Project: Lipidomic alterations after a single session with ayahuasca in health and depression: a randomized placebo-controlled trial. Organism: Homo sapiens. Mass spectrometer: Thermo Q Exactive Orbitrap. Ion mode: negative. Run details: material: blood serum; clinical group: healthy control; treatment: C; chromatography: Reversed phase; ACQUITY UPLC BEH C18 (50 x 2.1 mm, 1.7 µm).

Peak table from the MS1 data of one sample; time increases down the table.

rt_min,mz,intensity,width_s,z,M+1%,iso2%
9.18,558.3016,1.7e5,31,-,-,-
9.18,415.1980,1.2e5,5,-,-,-
9.19,602.3100,3.7e5,40,-,-,-
9.19,521.2772,2.1e5,12,-,-,-
9.19,178.1237,1.7e5,7,-,-,-
9.19,741.2958,1.6e5,7,-,-,-
9.19,378.0590,1.3e5,21,-,-,-
9.20,217.0140,3.7e5,6,-,-,-
9.20,465.0420,3.2e5,3,-,-,-
9.20,391.3157,1.8e5,15,-,-,-
9.20,588.3067,1.3e5,21,-,-,-
9.20,433.2089,1.2e5,12,-,-,-
9.20,131.0713,1.1e5,4,-,-,-
9.21,141.0224,3.0e5,15,-,-,-
9.21,463.3283,2.0e5,4,-,-,-
9.21,259.1554,1.6e5,12,-,-,-
9.21,403.2334,1.2e5,5,-,-,-
9.21,327.2539,1.1e5,4,-,-,-
9.21,389.1820,1.1e5,6,-,-,-
9.21,201.0305,1.0e5,5,-,-,-
9.22,339.3268,3.7e5,28,-,-,-
9.22,465.5686,2.7e5,18,-,-,-
9.22,586.3340,2.4e5,51,-,-,-
9.22,203.0296,1.9e5,14,-,-,-
9.22,449.0989,1.7e5,21,-,-,-
9.22,694.3019,1.5e5,7,-,-,-
9.22,343.1759,1.3e5,4,-,-,-
9.22,411.3482,1.1e5,7,-,-,-
9.22,407.2934,1.1e5,6,-,-,-
9.22,216.0045,1.1e5,6,-,-,-
9.24,866.5826,2.1e5,22,-,-,-
9.24,301.0106,1.6e5,6,-,-,-
9.24,495.3181,1.2e5,4,-,-,-
9.25,863.5657,2.6e5,6,-,-,-
9.25,579.5349,2.0e5,15,-,-,-
9.25,162.0197,1.8e5,33,-,-,-
9.25,448.9972,1.4e5,36,-,-,-
9.25,604.2533,1.3e5,11,-,-,-
9.26,415.2335,1.3e5,13,-,-,-
9.26,197.3093,1.0e5,4,-,-,-
9.27,639.5684,3.4e5,13,-,-,-
9.27,465.5781,2.1e5,25,-,-,-
9.27,698.3291,1.8e5,19,-,-,-
9.27,354.0139,1.4e5,7,-,-,-
9.27,460.3306,1.3e5,12,-,-,-
9.27,153.0921,1.1e5,9,-,-,-
9.27,279.0393,1.0e5,17,-,-,-
9.27,364.9857,1.0e5,4,-,-,-
9.27,204.0263,9.9e4,5,-,-,-
9.28,199.0976,2.5e5,10,-,-,-
9.28,243.1603,1.8e5,10,-,-,-
9.28,113.0608,1.7e5,53,-,-,-
9.28,282.2523,1.3e5,11,-,-,-
9.28,496.8897,8.0e4,7,-,-,-
9.30,248.0801,1.3e5,9,-,-,-
9.30,279.9184,1.2e5,5,-,-,-
9.30,178.0956,1.1e5,8,-,-,-
9.30,341.1964,1.0e5,5,-,-,-
9.30,614.9845,9.6e4,8,-,-,-
9.31,562.2889,1.7e5,28,-,-,-
9.31,642.5419,1.6e5,8,-,-,-
9.32,442.9799,1.5e5,6,-,-,-
9.32,662.5291,1.2e5,4,-,-,-
9.32,574.9650,1.2e5,3,-,-,-
9.32,314.9154,1.2e5,15,-,-,-
9.32,293.8913,1.2e5,9,-,-,-
9.32,280.9742,1.0e5,6,-,-,-
9.32,301.9807,8.8e4,5,-,-,-
9.33,453.2986,2.8e5,7,-,-,-
9.33,465.2539,1.7e5,6,-,-,-
9.33,203.9827,1.6e5,55,-,-,-
9.33,640.5711,1.3e5,11,-,-,-
9.33,311.9018,1.1e5,3,-,-,-
9.33,231.0873,1.0e5,9,-,-,-
9.33,369.3015,9.8e4,9,-,-,-
9.34,437.2766,1.5e5,8,-,-,-
9.34,294.1795,1.4e5,5,-,-,-
9.34,694.2481,1.3e5,14,-,-,-
9.36,541.3470,1.8e5,20,-,-,-
9.36,415.2337,1.8e5,22,-,-,-
9.36,542.2995,1.8e5,19,-,-,-
9.36,173.0819,1.6e5,51,-,-,-
9.36,465.3615,1.4e5,6,-,-,-
9.36,433.3163,1.3e5,10,-,-,-
9.36,478.9861,1.2e5,4,-,-,-
9.36,371.2076,1.2e5,4,-,-,-
9.36,418.9133,1.1e5,11,-,-,-
9.36,651.2466,8.8e4,6,-,-,-
9.37,141.0225,2.5e5,12,-,-,-
9.37,628.3439,1.6e5,32,-,-,-
9.37,407.2654,1.4e5,4,-,-,-
9.37,359.2077,1.1e5,33,-,-,-
9.37,347.1714,1.1e5,9,-,-,-
9.37,840.5757,8.2e4,7,-,-,-
9.37,253.1446,8.0e4,6,-,-,-
9.38,459.2608,1.4e5,7,-,-,-
9.38,127.0400,1.4e5,42,-,-,-
9.38,345.1555,1.4e5,15,-,-,-
9.39,871.6273,3.1e5,36,-,-,-
9.39,519.3492,1.6e5,12,-,-,-
9.39,405.2131,1.1e5,5,-,-,-
9.39,677.2916,9.7e4,8,-,-,-
9.39,252.9786,9.1e4,4,-,-,-
9.39,522.2381,7.6e4,4,-,-,-
9.40,168.0302,1.2e5,35,-,-,-
9.40,257.2398,1.0e5,9,-,-,-
9.40,389.1818,9.5e4,6,-,-,-
9.42,202.0294,3.0e5,13,-,-,-
9.42,495.3369,2.8e5,38,-,-,-
9.42,375.2027,1.2e5,15,-,-,-
9.42,146.9691,1.0e5,11,-,-,-
9.43,633.3263,1.3e5,4,-,-,-
9.43,285.2075,1.2e5,11,-,-,-
9.44,412.9506,1.2e5,7,-,-,-
9.44,473.2780,1.2e5,7,-,-,-
9.45,473.3845,1.7e5,4,-,-,-
9.45,354.0137,1.3e5,10,-,-,-
9.45,698.3294,1.3e5,15,-,-,-
9.45,802.2654,1.2e5,7,-,-,-
9.45,403.2703,1.2e5,15,-,-,-
9.45,158.9890,1.1e5,14,-,-,-
9.45,619.3246,1.0e5,3,-,-,-
9.46,276.9314,1.6e5,28,-,-,-
9.46,642.2642,1.1e5,7,-,-,-
9.48,200.1738,1.3e5,53,-,-,-
9.48,126.9051,1.3e5,28,-,-,-
9.48,630.3424,1.3e5,20,-,-,-
9.48,194.9887,1.2e5,5,-,-,-
9.48,489.2678,8.0e4,8,-,-,-
9.49,471.2908,1.9e5,9,-,-,-
9.49,123.9020,1.7e5,25,-,-,-
9.49,479.3745,1.5e5,9,-,-,-
9.49,872.6310,1.3e5,8,-,-,-
9.49,141.0921,1.2e5,18,-,-,-
9.49,579.5355,1.1e5,12,-,-,-
9.49,301.1295,1.0e5,8,-,-,-
9.49,431.0301,1.0e5,20,-,-,-
9.49,134.8651,8.3e4,9,-,-,-
9.50,361.0118,1.7e5,19,-,-,-
9.50,563.2839,1.6e5,16,-,-,-
9.50,486.3101,1.6e5,7,-,-,-
9.50,225.1136,1.6e5,8,-,-,-
9.50,776.6159,1.4e5,6,-,-,-
9.50,803.2620,1.2e5,12,-,-,-
9.50,270.2526,1.1e5,6,-,-,-
9.50,186.1136,8.9e4,6,-,-,-
9.51,216.9176,1.8e5,75,-,-,-
9.51,637.3055,1.5e5,5,-,-,-
9.51,255.1240,1.1e5,13,-,-,-
9.51,224.0233,9.5e4,5,-,-,-
9.53,141.0221,2.3e5,28,-,-,-
9.53,197.9632,1.5e5,7,-,-,-
9.53,375.2937,1.4e5,4,-,-,-
9.53,403.2334,1.3e5,13,-,-,-
9.53,665.5826,1.3e5,6,-,-,-
9.53,516.9353,1.2e5,15,-,-,-
9.54,229.1079,1.5e5,9,-,-,-
9.54,597.3496,1.4e5,17,-,-,-
9.54,508.4810,1.2e5,20,-,-,-
9.54,209.0044,1.1e5,15,-,-,-
9.54,199.0528,8.5e4,6,-,-,-
9.55,221.9994,1.3e5,32,-,-,-
9.55,283.1917,1.2e5,13,-,-,-
9.55,521.2780,1.1e5,6,-,-,-
9.56,433.2083,1.4e5,8,-,-,-
9.56,363.0427,1.3e5,12,-,-,-
9.56,118.0411,1.1e5,9,-,-,-
9.56,459.2605,9.3e4,7,-,-,-
9.56,429.2126,8.9e4,6,-,-,-
9.57,314.9156,1.4e5,4,-,-,-
9.57,245.9971,1.3e5,17,-,-,-
9.57,586.3342,1.2e5,11,-,-,-
9.57,301.0778,1.1e5,12,-,-,-
9.57,267.2332,1.1e5,13,-,-,-
9.57,345.2285,1.1e5,6,-,-,-
9.57,122.0329,9.5e4,13,-,-,-
9.58,159.1026,1.1e5,24,-,-,-
9.58,219.9991,1.1e5,13,-,-,-
9.58,163.0401,1.0e5,15,-,-,-
9.60,216.9161,1.4e5,8,-,-,-
9.60,637.3060,1.3e5,9,-,-,-
9.60,418.9130,1.2e5,9,-,-,-
9.60,241.1809,1.2e5,11,-,-,-
9.60,268.9016,1.1e5,12,-,-,-
9.60,142.0120,9.8e4,6,-,-,-
9.61,387.3302,1.4e5,15,-,-,-
9.61,767.2862,1.2e5,28,-,-,-
9.61,437.2763,9.0e4,7,-,-,-
9.62,217.0133,3.8e5,20,-,-,-
9.62,471.2807,1.7e5,9,-,-,-
9.62,301.0108,1.6e5,29,-,-,-
9.62,204.0264,1.3e5,12,-,-,-
9.62,461.2402,1.1e5,10,-,-,-
9.62,231.0874,1.0e5,8,-,-,-
9.62,741.3343,8.5e4,6,-,-,-
9.63,360.0169,2.0e5,68,-,-,-
9.63,174.9925,1.8e5,60,-,-,-
9.63,684.5981,1.4e5,7,-,-,-
9.63,248.0800,1.2e5,8,-,-,-
9.63,463.3286,1.1e5,12,-,-,-
9.63,453.3950,1.1e5,5,-,-,-
9.63,149.0095,1.1e5,8,-,-,-
9.63,141.0243,9.0e4,6,-,-,-
9.63,363.2027,8.1e4,8,-,-,-
9.65,245.1031,1.2e5,10,-,-,-
9.65,472.9172,9.3e4,6,-,-,-
9.65,215.1653,8.3e4,6,-,-,-
9.66,141.0112,2.5e5,27,-,-,-
9.66,313.1295,9.6e4,6,-,-,-
9.66,188.0353,8.1e4,8,-,-,-
9.66,545.0157,7.7e4,5,-,-,-
9.67,203.0298,2.3e5,42,-,-,-
9.67,225.1134,1.2e5,6,-,-,-
9.67,252.9789,1.0e5,8,-,-,-
9.68,134.8651,1.2e5,19,-,-,-
9.68,301.1297,1.1e5,6,-,-,-
9.68,167.0714,1.0e5,8,-,-,-
9.68,291.0078,9.9e4,6,-,-,-
9.68,189.9796,8.4e4,7,-,-,-
9.68,314.9158,8.2e4,6,-,-,-
9.69,512.3281,1.3e5,13,-,-,-
9.69,343.1762,1.2e5,19,-,-,-
9.69,345.1555,1.1e5,6,-,-,-
9.69,285.2073,1.1e5,18,-,-,-
9.69,621.0013,9.4e4,8,-,-,-
9.69,287.9115,9.2e4,4,-,-,-
9.71,375.2026,1.2e5,7,-,-,-
9.71,429.2130,1.1e5,5,-,-,-
9.71,345.2284,9.0e4,5,-,-,-
9.71,689.5582,7.3e4,4,-,-,-
9.72,361.1867,1.2e5,7,-,-,-
9.72,510.9187,1.0e5,14,-,-,-
9.72,313.2384,9.4e4,5,-,-,-
9.74,478.9855,1.1e5,10,-,-,-
9.74,433.2083,1.1e5,6,-,-,-
9.74,187.1340,1.1e5,14,-,-,-
9.74,551.3627,9.0e4,10,-,-,-
9.75,216.9889,1.8e5,12,-,-,-
9.75,378.9852,1.3e5,45,-,-,-
9.75,178.0955,1.1e5,21,-,-,-
9.75,227.1289,1.1e5,15,-,-,-
9.75,532.9820,1.1e5,6,-,-,-
9.75,358.9459,9.4e4,4,-,-,-
9.75,149.0608,9.2e4,6,-,-,-
9.75,433.3172,7.8e4,5,-,-,-
9.77,403.1970,1.3e5,17,-,-,-
9.77,182.9887,1.1e5,15,-,-,-
9.77,614.9849,1.0e5,13,-,-,-
9.77,224.0232,9.1e4,7,-,-,-
9.78,141.0113,2.5e5,10,-,-,-
9.78,269.0132,1.2e5,24,-,-,-
9.78,802.2648,9.9e4,4,-,-,-
9.78,350.9478,8.9e4,10,-,-,-
9.79,303.1450,9.4e4,9,-,-,-
9.79,270.2523,8.9e4,7,-,-,-
9.79,371.2075,7.6e4,7,-,-,-
9.80,445.2436,1.2e5,7,-,-,-
9.80,183.0047,1.1e5,10,-,-,-
9.80,112.0016,1.0e5,11,-,-,-
9.82,313.9311,2.6e5,35,-,-,-
9.82,243.1602,1.5e5,40,-,-,-
9.82,419.2290,1.5e5,6,-,-,-
9.82,471.2917,1.4e5,5,-,-,-
9.82,213.0155,1.3e5,21,-,-,-
9.82,194.9281,1.3e5,30,-,-,-
9.82,213.1135,1.2e5,9,-,-,-
9.82,141.0247,1.1e5,5,-,-,-
9.82,415.1976,1.1e5,6,-,-,-
9.82,371.1711,1.1e5,18,-,-,-
9.82,343.1760,9.6e4,7,-,-,-
9.82,298.2467,9.1e4,7,-,-,-
9.83,217.1081,1.6e5,47,-,-,-
9.83,169.0170,1.4e5,21,-,-,-
9.83,341.1964,1.2e5,24,-,-,-
9.83,131.0713,7.2e4,6,-,-,-
9.83,465.5772,7.0e4,3,-,-,-
9.84,457.9989,1.8e5,16,-,-,-
9.84,686.5688,1.7e5,11,-,-,-
9.84,280.9743,1.4e5,30,-,-,-
9.84,301.1295,1.4e5,8,-,-,-
9.84,659.5503,1.2e5,4,-,-,-
9.84,408.8698,1.1e5,19,-,-,-
9.84,474.8538,1.0e5,9,-,-,-
9.84,330.9473,9.9e4,5,-,-,-
9.84,379.0552,9.5e4,5,-,-,-
9.84,118.0411,9.2e4,4,-,-,-
9.84,194.9887,8.7e4,9,-,-,-
9.85,209.9690,1.5e5,40,-,-,-
9.85,229.1080,1.1e5,11,-,-,-
9.85,358.9456,9.7e4,5,-,-,-
9.86,122.0329,1.1e5,6,-,-,-
9.86,333.1556,9.6e4,7,-,-,-
9.86,293.8914,9.4e4,16,-,-,-
9.88,387.3302,1.4e5,16,-,-,-
9.88,252.9787,1.3e5,14,-,-,-
9.88,375.2028,1.1e5,13,-,-,-
9.88,141.0921,1.0e5,15,-,-,-
9.88,245.9970,9.8e4,10,-,-,-
9.89,353.3426,2.7e5,27,-,-,-
9.89,644.3576,1.2e5,14,-,-,-
9.89,201.0306,9.8e4,7,-,-,-
9.90,217.0140,3.3e5,16,-,-,-
9.90,216.9189,1.8e5,26,-,-,-
9.90,537.3895,1.8e5,34,-,-,-
9.90,268.9014,1.3e5,10,-,-,-
9.90,361.1869,1.2e5,5,-,-,-
9.91,248.0800,1.5e5,22,-,-,-
9.91,285.2708,1.4e5,13,-,-,-
9.91,197.9632,1.2e5,7,-,-,-
9.92,467.2863,1.7e5,11,-,-,-
9.92,748.3320,1.6e5,12,-,-,-
9.92,264.9463,1.4e5,29,-,-,-
9.92,300.2627,1.3e5,19,-,-,-
9.92,216.9163,1.2e5,14,-,-,-
9.92,666.3180,1.2e5,6,-,-,-
9.92,287.9116,1.2e5,18,-,-,-
9.92,287.1140,1.1e5,4,-,-,-
9.92,768.3156,1.1e5,6,-,-,-
9.92,291.0079,1.0e5,12,-,-,-
9.92,225.1134,1.0e5,14,-,-,-
9.92,229.0448,9.5e4,4,-,-,-
9.94,169.9288,3.5e5,46,-,-,-
9.94,698.3292,1.8e5,20,-,-,-
9.94,217.0865,1.3e5,9,-,-,-
9.94,361.0124,1.2e5,5,-,-,-
9.94,520.2423,1.1e5,9,-,-,-
9.94,317.1969,9.7e4,17,-,-,-
9.95,257.1031,1.6e5,74,-,-,-
9.95,547.2613,1.5e5,20,-,-,-
9.95,141.0124,1.4e5,10,-,-,-
9.95,453.3954,1.0e5,9,-,-,-
9.96,407.2828,1.3e5,9,-,-,-
9.96,345.1557,1.3e5,14,-,-,-
9.96,301.0107,1.3e5,4,-,-,-
9.96,241.1809,1.2e5,16,-,-,-
9.96,659.5510,1.1e5,6,-,-,-
9.96,445.2437,1.1e5,4,-,-,-
9.96,229.1445,1.1e5,14,-,-,-
9.96,255.1239,1.1e5,16,-,-,-
9.96,227.0926,1.1e5,9,-,-,-
9.96,429.2498,7.9e4,6,-,-,-
9.97,283.1916,1.9e5,20,-,-,-
9.97,168.0302,1.3e5,10,-,-,-
9.97,341.1962,9.1e4,11,-,-,-
9.98,653.5833,1.9e5,6,-,-,-
9.98,603.3069,1.6e5,30,-,-,-
9.98,543.2299,1.2e5,11,-,-,-
10.00,127.0401,1.1e5,4,-,-,-
10.01,227.1654,1.5e5,41,-,-,-
10.01,229.1080,1.1e5,5,-,-,-
10.01,478.9339,1.0e5,6,-,-,-
10.02,298.2471,1.1e5,6,-,-,-
10.02,327.2545,1.1e5,4,-,-,-
10.03,259.1553,1.8e5,45,-,-,-
10.03,371.2081,1.2e5,9,-,-,-
10.03,285.2713,1.0e5,4,-,-,-
10.06,194.9889,1.7e5,5,-,-,-
10.06,866.5916,1.6e5,6,-,-,-
10.06,301.0777,1.5e5,32,-,-,-
10.06,364.8892,1.4e5,40,-,-,-
10.06,346.8791,1.3e5,6,-,-,-
10.06,213.0156,1.2e5,9,-,-,-
10.06,149.0608,1.2e5,10,-,-,-
10.06,677.6093,1.0e5,9,-,-,-
10.07,635.3244,1.4e5,3,-,-,-
10.09,379.2520,1.6e5,8,-,-,-
10.09,301.1296,1.2e5,4,-,-,-
10.09,313.1297,1.2e5,5,-,-,-
10.09,224.9930,1.1e5,6,-,-,-
10.10,561.3261,3.6e5,14,-,-,-
10.10,135.0452,2.1e5,20,-,-,-
10.10,661.3476,1.6e5,9,-,-,-
10.10,389.2181,1.5e5,11,-,-,-
10.10,509.3161,1.5e5,11,-,-,-
10.12,510.3554,3.5e5,16,-,-,-
10.12,640.2666,2.2e5,9,-,-,-
10.12,537.3813,2.1e5,8,-,-,-
10.12,853.5906,2.0e5,7,-,-,-
10.12,331.1766,1.9e5,25,-,-,-
10.12,437.2764,1.8e5,14,-,-,-
10.12,369.3011,1.8e5,25,-,-,-
10.12,562.2888,1.8e5,17,-,-,-
10.12,285.2074,1.7e5,14,-,-,-
10.12,259.1189,1.7e5,19,-,-,-
10.12,375.2028,1.7e5,8,-,-,-
10.12,465.4312,1.7e5,13,-,-,-
10.12,271.2282,1.7e5,42,-,-,-
10.12,653.5826,1.6e5,5,-,-,-
10.12,665.5826,1.6e5,6,-,-,-
10.12,762.6001,1.6e5,10,-,-,-
10.12,241.1446,1.5e5,61,-,-,-
10.12,289.1295,1.4e5,5,-,-,-
10.12,487.2908,1.3e5,4,-,-,-
10.13,409.4051,3.0e5,32,-,-,-
10.13,178.1238,1.7e5,7,-,-,-
10.13,429.2130,1.4e5,14,-,-,-
10.13,283.1556,1.2e5,6,-,-,-
10.14,377.0038,2.0e5,19,-,-,-
10.14,617.2674,1.9e5,6,-,-,-
10.14,431.2285,1.9e5,7,-,-,-
